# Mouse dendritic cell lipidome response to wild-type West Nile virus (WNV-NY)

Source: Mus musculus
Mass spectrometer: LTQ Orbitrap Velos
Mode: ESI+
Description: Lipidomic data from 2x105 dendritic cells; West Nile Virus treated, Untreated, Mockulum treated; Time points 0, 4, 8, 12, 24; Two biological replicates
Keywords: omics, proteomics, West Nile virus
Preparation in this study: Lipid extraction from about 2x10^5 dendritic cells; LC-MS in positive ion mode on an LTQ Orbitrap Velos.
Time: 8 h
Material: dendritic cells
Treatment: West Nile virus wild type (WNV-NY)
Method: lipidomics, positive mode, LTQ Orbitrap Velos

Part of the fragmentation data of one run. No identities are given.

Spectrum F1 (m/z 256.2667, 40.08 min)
<peaks>
102.095 ... 17%
170.164 ... 24%
179.993 ... 33%
186.160 ... 26%
196.156 ... 79%
198.118 ... 34%
199.160 ... 28%
200.203 ... 39%
212.266 ... 23%
224.284 ... 26%
228.250 ... 52%
238.144 ... 100%
239.144 ... 64%
240.039 ... 21%
</peaks>

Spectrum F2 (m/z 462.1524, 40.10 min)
<peaks>
96.995 ... 5%
284.258 ... 5%
290.168 ... 5%
319.322 ... 6%
360.315 ... 5%
374.362 ... 6%
388.375 ... 6%
398.115 ... 5%
399.173 ... 5%
402.396 ... 6%
418.244 ... 5%
420.240 ... 11%
444.201 ... 60%
445.166 ... 100%
</peaks>

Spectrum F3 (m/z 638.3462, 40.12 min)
<peaks>
165.033 ... 5%
241.067 ... 4%
297.125 ... 4%
298.132 ... 4%
353.190 ... 16%
354.194 ... 25%
393.089 ... 12%
394.093 ... 10%
425.785 ... 3%
525.184 ... 14%
526.186 ... 33%
581.240 ... 15%
582.245 ... 100%
582.312 ... 16%
</peaks>

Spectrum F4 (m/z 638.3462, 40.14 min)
<peaks>
353.281 ... 3%
354.243 ... 3%
525.313 ... 1%
526.225 ... 5%
550.430 ... 1%
575.405 ... 1%
580.732 ... 1%
581.462 ... 18%
582.315 ... 100%
583.361 ... 6%
619.863 ... 2%
620.688 ... 4%
621.482 ... 24%
629.413 ... 2%
</peaks>

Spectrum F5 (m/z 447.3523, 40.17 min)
<peaks>
141.058 ... 78%
149.074 ... 4%
287.098 ... 7%
289.094 ... 100%
307.262 ... 42%
321.059 ... 5%
373.346 ... 4%
384.295 ... 4%
391.157 ... 4%
403.294 ... 5%
429.334 ... 36%
430.897 ... 72%
439.352 ... 5%
442.450 ... 6%
</peaks>

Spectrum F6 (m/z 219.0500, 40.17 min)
<peaks>
95.050 ... 8%
105.046 ... 8%
141.002 ... 63%
219.050 ... 100%
</peaks>

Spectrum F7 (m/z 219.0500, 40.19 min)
<peaks>
77.027 ... 15%
89.014 ... 4%
135.137 ... 7%
141.066 ... 100%
145.167 ... 17%
159.101 ... 17%
161.178 ... 8%
178.177 ... 17%
191.181 ... 7%
201.169 ... 48%
204.186 ... 5%
</peaks>

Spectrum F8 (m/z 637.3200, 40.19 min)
<peaks>
337.028 ... 1%
353.191 ... 11%
393.090 ... 7%
469.127 ... 1%
525.183 ... 19%
581.245 ... 100%
581.329 ... 6%
</peaks>

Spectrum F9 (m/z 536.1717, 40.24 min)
<peaks>
149.046 ... 48%
167.057 ... 24%
221.087 ... 7%
223.066 ... 8%
225.045 ... 3%
239.097 ... 5%
281.054 ... 44%
299.065 ... 100%
341.021 ... 5%
344.980 ... 21%
355.073 ... 3%
359.030 ... 15%
415.041 ... 46%
503.111 ... 3%
</peaks>

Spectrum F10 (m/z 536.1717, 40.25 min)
<peaks>
255.294 ... 2%
281.017 ... 29%
299.148 ... 3%
370.656 ... 2%
475.462 ... 2%
490.492 ... 1%
491.571 ... 1%
503.193 ... 42%
517.127 ... 1%
518.520 ... 30%
519.176 ... 100%
520.138 ... 2%
527.265 ... 4%
528.023 ... 2%
</peaks>

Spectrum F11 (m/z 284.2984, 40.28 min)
<peaks>
158.169 ... 47%
163.068 ... 16%
172.214 ... 15%
186.145 ... 17%
187.019 ... 16%
209.267 ... 12%
222.874 ... 29%
226.265 ... 10%
228.246 ... 29%
238.171 ... 16%
248.202 ... 14%
256.315 ... 86%
266.239 ... 64%
267.280 ... 100%
</peaks>

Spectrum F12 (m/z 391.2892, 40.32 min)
<peaks>
113.106 ... 34%
139.158 ... 2%
149.000 ... 88%
161.100 ... 2%
167.123 ... 21%
195.128 ... 7%
261.187 ... 22%
279.132 ... 100%
305.729 ... 2%
309.087 ... 3%
345.788 ... 2%
363.198 ... 3%
373.352 ... 23%
374.347 ... 5%
</peaks>
